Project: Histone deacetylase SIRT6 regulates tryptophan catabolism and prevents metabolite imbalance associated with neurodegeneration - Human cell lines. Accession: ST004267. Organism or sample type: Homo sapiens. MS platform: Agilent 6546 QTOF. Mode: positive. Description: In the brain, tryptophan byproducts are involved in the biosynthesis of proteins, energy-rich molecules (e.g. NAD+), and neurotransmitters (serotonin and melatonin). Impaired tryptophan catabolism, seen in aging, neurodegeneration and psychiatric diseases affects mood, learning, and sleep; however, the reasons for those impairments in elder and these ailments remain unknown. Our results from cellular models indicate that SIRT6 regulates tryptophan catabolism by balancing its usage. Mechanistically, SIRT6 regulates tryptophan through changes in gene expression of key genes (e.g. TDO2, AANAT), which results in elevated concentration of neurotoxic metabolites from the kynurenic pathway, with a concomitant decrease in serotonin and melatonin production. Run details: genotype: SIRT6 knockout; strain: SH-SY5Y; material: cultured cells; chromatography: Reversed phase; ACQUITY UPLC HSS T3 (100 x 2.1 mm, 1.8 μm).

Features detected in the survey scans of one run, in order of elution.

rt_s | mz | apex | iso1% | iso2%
515 | 789.074 | 1.7e4 | - | -
517 | 399.027 | 1.4e5 | 24 | -
517 | 285.130 | 1.0e5 | - | -
517 | 753.082 | 7.6e4 | - | -
517 | 347.082 | 7.3e4 | - | -
517 | 220.097 | 7.3e4 | - | -
517 | 417.037 | 4.3e4 | - | -
517 | 393.019 | 4.0e4 | - | -
517 | 456.985 | 3.5e4 | - | -
517 | 230.046 | 2.5e4 | - | -
517 | 246.021 | 2.2e4 | - | -
517 | 281.136 | 1.8e4 | - | -
518 | 352.132 | 1.3e5 | - | -
518 | 224.125 | 7.0e4 | - | -
518 | 202.144 | 3.0e4 | - | -
518 | 887.621 | 2.1e4 | - | -
518 | 852.197 | 2.0e4 | - | -
518 | 852.239 | 1.9e4 | - | -
519 | 132.077 | 4.9e4 | - | -
519 | 751.135 | 2.6e4 | - | -
520 | 705.225 | 1.1e5 | - | -
520 | 727.206 | 9.6e4 | - | -
520 | 356.116 | 9.6e4 | 16 | -
520 | 391.072 | 9.4e4 | - | -
520 | 210.112 | 4.5e4 | - | -
520 | 419.061 | 4.4e4 | - | -
520 | 160.042 | 4.0e4 | - | -
520 | 362.253 | 2.9e4 | - | -
520 | 749.187 | 2.7e4 | - | -
520 | 913.020 | 1.8e4 | - | -
522 | 397.080 | 1.0e5 | 21 | -
522 | 771.169 | 1.8e4 | - | -
522 | 329.153 | 1.8e4 | - | -
524 | 410.137 | 7.2e4 | - | -
524 | 207.099 | 1.9e4 | - | -
525 | 193.083 | 5.7e4 | - | -
525 | 267.156 | 4.3e4 | - | -
525 | 171.101 | 2.6e4 | - | -
525 | 951.109 | 1.8e4 | - | -
525 | 860.767 | 1.7e4 | - | -
527 | 332.243 | 7.8e4 | - | -
527 | 331.172 | 1.8e4 | - | -
528 | 952.361 | 1.7e4 | - | -
529 | 951.160 | 2.0e4 | - | -
529 | 251.125 | 1.8e4 | - | -
529 | 951.319 | 1.7e4 | - | -
530 | 299.109 | 7.8e4 | - | -
530 | 900.323 | 3.9e4 | - | -
530 | 903.705 | 2.1e4 | - | -
530 | 903.605 | 2.1e4 | - | -
530 | 985.831 | 1.7e4 | - | -
530 | 852.525 | 1.7e4 | - | -
530 | 860.718 | 1.7e4 | - | -
532 | 174.185 | 1.0e5 | - | -
532 | 305.154 | 2.8e4 | - | -
532 | 951.213 | 2.0e4 | - | -
532 | 903.755 | 2.0e4 | - | -
532 | 828.497 | 1.8e4 | - | -
532 | 813.773 | 1.8e4 | - | -
532 | 860.623 | 1.7e4 | - | -
533 | 273.167 | 3.0e4 | - | -
533 | 318.227 | 2.5e4 | - | -
533 | 83.060 | 1.8e4 | - | -
533 | 903.654 | 1.8e4 | - | -
533 | 951.267 | 1.7e4 | - | -
533 | 944.208 | 1.7e4 | - | -
534 | 450.226 | 2.7e4 | - | -
534 | 828.619 | 2.0e4 | - | -
534 | 217.104 | 1.9e4 | - | -
535 | 274.201 | 7.8e4 | - | -
535 | 239.089 | 7.8e4 | - | -
535 | 156.042 | 2.1e4 | - | -
537 | 262.237 | 9.4e4 | - | -
537 | 862.810 | 1.9e4 | 138 | -
537 | 813.790 | 1.7e4 | - | -
538 | 942.382 | 3.7e4 | - | -
538 | 290.141 | 2.7e4 | - | -
538 | 223.094 | 2.6e4 | - | -
539 | 89.060 | 9.0e4 | - | -
539 | 243.087 | 8.1e4 | - | -
539 | 941.338 | 6.7e4 | - | -
539 | 900.410 | 5.3e4 | - | -
539 | 942.428 | 2.9e4 | - | -
539 | 863.186 | 2.6e4 | - | -
539 | 828.538 | 1.9e4 | - | -
539 | 941.970 | 1.8e4 | - | -
540 | 234.206 | 1.4e5 | - | -
540 | 513.146 | 9.5e4 | - | -
540 | 208.191 | 7.6e4 | - | -
540 | 986.068 | 6.5e4 | 40 | -
540 | 900.454 | 5.4e4 | 36 | -
540 | 985.925 | 3.6e4 | 158 | -
540 | 986.497 | 2.3e4 | 63 | -
540 | 111.020 | 1.9e4 | - | -
540 | 900.802 | 1.9e4 | - | -
540 | 813.821 | 1.9e4 | - | -
540 | 834.892 | 1.7e4 | - | -
542 | 986.163 | 7.3e4 | 43 | -
542 | 986.115 | 7.0e4 | - | -
542 | 986.020 | 5.8e4 | 37 | -
